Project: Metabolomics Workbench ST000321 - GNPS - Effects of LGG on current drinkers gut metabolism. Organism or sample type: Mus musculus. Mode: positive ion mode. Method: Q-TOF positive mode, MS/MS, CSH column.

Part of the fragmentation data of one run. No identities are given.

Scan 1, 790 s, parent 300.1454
strong (>30%): 106.0639 300.1449
medium (5-30%): 87.0647 93.0599 187.1476 208.0627 255.1166
weak (<5%): 87.1036 106.1433 118.0467 176.2140 223.8747 230.8548 240.7247 252.0946 254.1050

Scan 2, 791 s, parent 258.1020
strong (>30%): 106.0656
medium (5-30%): 57.0384 93.0574 106.1314 108.0816 144.0904 186.0569 186.0939 230.1045 240.0734 254.7181
weak (<5%): 47.9372

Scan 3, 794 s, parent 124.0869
strong (>30%): 83.0571
medium (5-30%): 42.0342 43.0281 45.9655 53.0392 83.1046 93.8793

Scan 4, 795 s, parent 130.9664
strong (>30%): 58.0692 70.0686 119.9516 124.9158

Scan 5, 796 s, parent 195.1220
strong (>30%): 43.0573 45.0351 83.0622 114.9521 116.9665 178.1012
medium (5-30%): 69.9332 107.0453 117.0156 123.0732 152.0799 155.8646 158.9467 178.1373

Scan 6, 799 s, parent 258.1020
strong (>30%): 43.0560 106.0664 186.0567
medium (5-30%): 93.0571 95.0407 106.1314 107.0647 108.0794 118.8344 147.0955 186.1079 186.1812 200.1240 240.1157
weak (<5%): 93.1016 156.1201 170.1068

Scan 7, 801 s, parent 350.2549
strong (>30%): 115.0927
medium (5-30%): 52.9355 60.9824 68.9988 71.0568 74.8730 87.0985 88.9427 89.0466 93.0741 104.9808 125.9071 155.9193 167.9561 171.1259 281.8525 333.1567
weak (<5%): 139.1060

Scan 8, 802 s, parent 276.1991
strong (>30%): 87.0620 115.0911 213.9988
medium (5-30%): 45.9023 69.0319 87.1043 104.8673 115.0455 116.8764 143.0906 165.0442 172.1291 195.1830 214.0497 227.1006 252.1852 263.1194 265.2480

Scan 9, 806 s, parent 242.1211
strong (>30%): 106.0644
medium (5-30%): 80.0504 93.0563 144.9809 178.0752 198.0897 242.1189
weak (<5%): 62.9994 117.1287 150.0384 214.0836

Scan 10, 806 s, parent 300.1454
strong (>30%): 106.0647 300.1430
medium (5-30%): 93.0620 134.9901 185.0897 282.1375 283.1271
weak (<5%): 40.0692 51.9929 59.9817 65.0656 106.1439 135.0239 165.8266 192.2079 194.8836 194.9180 236.2801

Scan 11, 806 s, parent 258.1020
strong (>30%): 45.9265 106.0616 186.0493 200.0850 216.1161 224.0529
medium (5-30%): 52.9747 77.0958 93.0589 111.9797 167.9440 168.9254 186.0811 201.1734 239.9413 240.0947 242.8058

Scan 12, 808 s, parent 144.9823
strong (>30%): 62.9309 103.9600
medium (5-30%): 62.9501 99.0351 106.8886

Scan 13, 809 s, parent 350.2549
strong (>30%): 87.0619 115.0952 143.0894
medium (5-30%): 59.0322 87.8734 120.9457 132.1551 143.1590 147.9620 171.1227 196.9309 250.8460

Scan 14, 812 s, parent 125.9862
strong (>30%): 68.0515 68.0683 77.7720 80.2647 84.9604 102.7592
medium (5-30%): 83.2093 89.7769 96.2651 102.7921

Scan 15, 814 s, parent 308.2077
strong (>30%): 73.0456 73.0630 87.0615 115.0559 117.0712 213.9423 214.0461
medium (5-30%): 81.0025 87.0858 87.1184 92.0902 115.0968 122.9811 129.0717 142.0186 150.0388 213.9765 241.7684

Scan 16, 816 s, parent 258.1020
strong (>30%): 106.0629 242.0584 258.1017
medium (5-30%): 93.0531 108.0754 133.0055 133.0473 164.0574 171.9841 186.0517 188.1200 188.1548 198.1423 222.0844 240.0889
weak (<5%): 97.0048 186.0930 242.1347

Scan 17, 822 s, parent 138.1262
strong (>30%): 80.0497 82.0613 93.0725 94.0714 95.0722 96.0817 121.0914
medium (5-30%): 79.0515 80.0742 81.0804 96.1274 101.0517

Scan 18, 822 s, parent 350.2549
strong (>30%): 56.0528 87.0626 87.0817 115.0981
medium (5-30%): 63.0817 81.9516 89.0405 115.0525 115.1350 143.0772 171.1198 179.2178 221.0731 231.2134 264.1701 278.0888 297.2935 343.9795

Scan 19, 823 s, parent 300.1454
strong (>30%): 106.0631 300.1465
medium (5-30%): 45.0317 80.0471 89.0614 89.1024 91.0525 106.1257 252.0814
weak (<5%): 58.0272 120.9221 154.1311 185.9442 195.1417 267.2426 270.1109

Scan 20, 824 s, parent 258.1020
strong (>30%): 93.0575 106.0645 240.0844
medium (5-30%): 93.1000 107.0981 122.9771 123.0092 146.1504 172.0840 186.0513 187.1523 194.0372 222.0733 238.9629

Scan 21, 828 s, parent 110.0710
strong (>30%): 42.0313 66.0326
medium (5-30%): 101.0804

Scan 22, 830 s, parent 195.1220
strong (>30%): 43.0552 108.0536 116.9680
medium (5-30%): 45.0339 45.0444 58.0661 88.9352 89.0634 94.9009 95.0582 109.0720 112.0756 112.1013 116.9999 120.0013 121.0232 136.0620 137.0721

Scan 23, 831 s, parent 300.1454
strong (>30%): 106.0654 300.1414
medium (5-30%): 45.0343 80.0513 89.0602 93.0533 168.0381 173.1947
weak (<5%): 44.9547 77.0565 83.0752 104.8631 146.9461 168.0788 179.0117 193.9634 245.2372 282.1466

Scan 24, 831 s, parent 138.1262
strong (>30%): 53.0389 58.0637 79.0557 81.0710 109.0816
medium (5-30%): 58.0882 72.0561 79.0740 83.9596 91.0460 94.0145 105.0705 108.0775 112.0414 113.0904

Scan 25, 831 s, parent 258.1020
strong (>30%): 106.0653 133.0185
medium (5-30%): 81.9135 93.0514 106.1198 134.0674 134.1510 159.8672 160.1108 168.0465 214.8738 217.7972 255.9660 256.1408

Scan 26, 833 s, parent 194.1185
strong (>30%): 107.0482
medium (5-30%): 41.0368 53.0624 75.0718 107.0809 107.1235 124.1194 135.0481 135.0916 148.8359

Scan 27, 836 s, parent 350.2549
strong (>30%): 58.0677 87.0650 115.0904 171.1211
medium (5-30%): 56.0501 59.0382 68.9317 75.0278 87.0994 115.0538 143.0857 161.9801 229.1255 236.2536 244.2125 246.0348 269.8985 290.1945

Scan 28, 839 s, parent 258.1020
strong (>30%): 106.0655 186.0597 258.0999
medium (5-30%): 58.0680 93.0579 107.0677 240.0744 242.0664
weak (<5%): 208.0236 245.7771
